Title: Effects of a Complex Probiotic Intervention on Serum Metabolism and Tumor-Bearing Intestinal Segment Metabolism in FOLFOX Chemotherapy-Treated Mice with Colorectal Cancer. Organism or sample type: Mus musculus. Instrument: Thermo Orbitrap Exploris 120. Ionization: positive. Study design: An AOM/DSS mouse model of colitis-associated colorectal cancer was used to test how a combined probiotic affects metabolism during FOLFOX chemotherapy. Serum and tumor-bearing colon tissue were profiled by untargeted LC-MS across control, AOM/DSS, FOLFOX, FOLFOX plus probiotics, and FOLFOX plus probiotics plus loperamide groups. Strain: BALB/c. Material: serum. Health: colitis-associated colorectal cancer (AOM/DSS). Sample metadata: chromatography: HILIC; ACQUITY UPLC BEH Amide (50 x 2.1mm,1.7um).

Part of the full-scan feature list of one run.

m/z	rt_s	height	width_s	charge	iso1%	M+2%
609.387	41	2.7e5	7	-	-	-
150.058	41	1.3e6	5	-	-	-
826.561	41	6.1e5	20	-	-	-
773.537	41	4.7e5	7	-	-	-
731.611	41	4.0e5	14	-	-	-
844.529	41	3.7e5	9	-	-	-
689.560	41	3.6e5	7	-	-	-
870.656	41	2.5e5	5	-	-	-
212.118	41	2.3e5	3	-	-	-
389.258	41	2.1e5	27	-	-	-
91.618	41	1.4e5	3	-	-	-
86.060	42	2.4e6	29	-	-	-
836.548	42	1.7e6	4	1	48	40
803.598	42	1.3e6	8	-	-	-
274.274	42	1.0e6	5	1	21	-
864.574	42	5.3e5	3	-	-	-
116.071	42	5.0e5	9	-	-	-
149.023	42	4.3e5	70	-	-	-
242.284	42	4.3e5	3	-	-	-
379.249	42	2.7e5	7	-	-	-
215.085	42	2.7e5	4	-	-	-
433.284	42	2.7e5	23	-	-	-
101.071	42	2.5e5	32	-	-	-
236.165	42	1.7e5	10	-	-	-
279.083	43	9.7e5	5	-	-	-
866.624	43	7.2e5	5	-	-	-
113.071	43	3.8e5	6	-	-	-
828.555	43	3.3e5	11	-	-	-
824.654	43	3.3e5	7	-	-	-
208.133	43	1.8e5	7	-	-	-
338.342	43	1.7e5	13	-	-	-
279.093	43	1.5e5	42	-	-	-
804.608	43	1.1e6	9	-	-	-
86.096	43	8.6e5	8	-	-	-
842.625	43	8.5e5	7	1	55	-
99.055	43	7.7e5	11	-	-	-
99.092	43	6.9e5	15	-	-	-
795.570	43	5.8e5	10	-	-	-
167.082	43	4.9e5	23	-	-	-
252.126	43	4.9e5	6	-	-	-
132.102	43	3.3e5	30	-	-	-
118.086	43	2.9e5	31	-	-	-
318.300	43	2.8e5	8	-	-	-
97.076	43	2.7e5	39	-	-	-
281.172	43	2.5e5	3	-	-	-
614.484	43	2.3e5	44	-	-	-
540.447	43	2.1e5	52	-	-	-
920.588	43	2.0e5	25	-	-	-
904.587	43	2.0e5	35	-	-	-
797.626	43	1.8e5	4	-	-	-
126.055	43	1.6e5	31	-	-	-
882.508	43	1.5e5	12	-	-	-
802.592	44	2.2e6	8	-	-	-
286.101	44	1.5e6	11	1	19	-
158.060	44	9.1e5	27	-	-	-
246.134	44	6.8e5	9	-	-	-
81.045	44	4.2e5	8	-	-	-
146.060	44	4.2e5	29	-	-	-
793.554	44	3.7e5	7	-	-	-
511.303	44	3.6e5	17	-	-	-
818.590	44	3.6e5	8	1	59	-
219.095	44	3.4e5	25	-	-	-
191.023	44	3.1e5	5	-	-	-
401.262	44	3.0e5	8	-	-	-
242.114	44	2.9e5	4	-	-	-
443.273	44	2.9e5	7	-	-	-
174.079	44	2.8e5	21	-	-	-
627.534	44	2.6e5	35	-	-	-
161.044	44	2.4e5	15	-	-	-
300.290	44	2.3e5	5	-	-	-
199.108	44	2.0e5	6	-	-	-
137.107	44	1.5e5	27	-	-	-
226.180	45	1.9e6	4	1	17	-
244.191	45	1.8e6	4	1	13	-
175.087	45	1.4e6	24	1	12	-
266.173	45	5.5e5	4	-	-	-
198.185	45	4.8e5	4	-	-	-
140.082	45	4.3e5	5	-	-	-
252.159	45	3.8e5	8	-	-	-
524.371	45	2.9e5	30	-	-	-
234.149	45	2.7e5	4	-	-	-
423.275	45	2.6e5	8	-	-	-
501.307	45	2.5e5	9	-	-	-
325.105	45	2.2e5	3	-	-	-
245.074	45	2.2e5	10	-	-	-
143.034	45	2.2e5	15	-	-	-
714.468	45	2.1e5	6	-	-	-
517.332	45	2.1e5	9	-	-	-
88.051	45	1.8e5	9	-	-	-
185.071	45	1.8e5	19	-	-	-
181.108	45	1.7e5	5	-	-	-
339.290	45	1.4e5	9	-	-	-
187.225	45	1.3e5	57	-	-	-
108.056	45	1.2e6	29	-	-	-
167.093	45	1.1e6	5	-	-	-
178.071	45	8.9e5	31	-	-	-
125.071	45	6.3e5	37	-	-	-
130.086	45	5.7e5	11	-	-	-
154.053	45	5.3e5	4	-	-	-
207.076	45	5.3e5	17	-	-	-
85.076	45	5.1e5	20	-	-	-
805.616	45	4.4e5	8	-	-	-
509.288	45	4.4e5	19	-	-	-
149.071	45	4.3e5	22	-	-	-
306.124	45	3.9e5	29	-	-	-
189.066	45	3.8e5	29	-	-	-
784.496	45	3.7e5	13	-	-	-
72.081	45	3.0e5	42	-	-	-
881.505	45	3.0e5	13	-	-	-
712.454	45	2.7e5	7	-	-	-
121.032	45	2.3e5	15	-	-	-
104.071	45	2.2e5	36	-	-	-
157.076	45	2.2e5	21	-	-	-
130.050	45	2.0e5	29	-	-	-
167.074	45	1.9e5	4	-	-	-
445.289	45	1.8e5	11	-	-	-
228.123	45	1.7e5	4	-	-	-
827.564	45	1.5e5	18	-	-	-
153.058	45	1.5e5	3	-	-	-
897.477	45	1.4e5	7	-	-	-
409.307	45	1.3e5	15	-	-	-
171.092	46	1.6e6	18	1	12	-
191.082	46	7.5e5	29	-	-	-
770.483	46	7.2e5	16	1	47	-
122.081	46	6.7e5	31	-	-	-
775.567	46	6.5e5	13	-	-	-
767.542	46	5.8e5	10	-	-	-
272.186	46	5.3e5	11	-	-	-
279.159	46	4.6e5	51	-	-	-
140.118	46	4.4e5	33	-	-	-
245.096	46	4.4e5	4	-	-	-
148.060	46	3.6e5	31	-	-	-
147.055	46	3.2e5	23	-	-	-
307.108	46	3.2e5	29	-	-	-
570.458	46	3.0e5	42	-	-	-
275.048	46	2.8e5	8	-	-	-
493.293	46	2.7e5	16	-	-	-
135.044	46	2.7e5	26	-	-	-
482.294	46	2.3e5	9	-	-	-
611.185	46	2.3e5	60	-	-	-
251.103	46	2.1e5	3	-	-	-
337.274	46	1.6e5	16	-	-	-
496.421	46	1.6e5	55	-	-	-
411.322	46	1.6e5	13	-	-	-
304.108	46	1.6e5	17	-	-	-
187.032	46	1.5e5	9	-	-	-
475.283	46	1.4e5	13	-	-	-
141.102	46	1.3e5	5	-	-	-
522.286	46	1.3e5	8	-	-	-
776.581	47	2.6e6	10	1	47	-
111.055	47	2.4e6	37	-	-	-
171.149	47	7.6e5	33	-	-	-
500.305	47	6.5e5	11	-	-	-
172.087	47	6.5e5	32	-	-	-
902.577	47	5.9e5	33	-	-	-
177.066	47	4.3e5	33	-	-	-
181.097	47	4.2e5	5	-	-	-
122.071	47	3.1e5	29	-	-	-
491.277	47	3.0e5	16	-	-	-
186.066	47	2.6e5	29	-	-	-
219.077	47	2.5e5	29	-	-	-
128.071	47	1.9e5	17	-	-	-
811.523	47	1.3e5	11	-	-	-
86.287	47	1.2e5	5	-	-	-
452.395	47	1.1e5	29	-	-	-
628.538	47	1.1e5	23	-	-	-
186.222	47	9.5e5	76	-	-	-
790.558	47	4.0e5	11	-	-	-
84.044	47	2.9e5	31	-	-	-
97.040	47	2.7e5	28	-	-	-
199.180	47	2.3e5	41	-	-	-
464.283	47	1.9e5	9	-	-	-
72.044	47	1.9e5	8	-	-	-
137.071	47	1.7e5	20	-	-	-
909.535	47	1.6e5	23	-	-	-
322.119	47	1.3e5	3	-	-	-
822.650	47	1.1e5	9	-	-	-
169.073	47	1.1e5	5	-	-	-
242.175	48	1.4e6	7	1	14	-
221.092	48	5.0e5	7	-	-	-
204.066	48	3.0e5	4	-	-	-
865.529	48	2.3e5	12	-	-	-
282.120	48	1.8e5	4	-	-	-
176.071	48	1.5e5	7	-	-	-
192.048	49	1.6e6	5	1	10	-
774.564	49	1.3e6	11	-	-	-
209.074	49	8.6e5	5	-	-	-
170.071	49	5.7e5	30	-	-	-
232.118	49	3.5e5	5	-	-	-
289.031	49	2.6e5	5	-	-	-
465.286	49	2.5e5	13	-	-	-
772.495	49	2.5e5	13	-	-	-
102.091	49	2.2e5	40	-	-	-
110.071	49	2.2e5	38	-	-	-
385.306	49	1.8e5	17	-	-	-
303.124	49	1.2e5	23	-	-	-
788.520	49	1.2e5	7	-	-	-
173.067	49	6.6e5	6	-	-	-
447.311	49	3.5e5	5	-	-	-
308.139	49	3.5e5	5	-	-	-
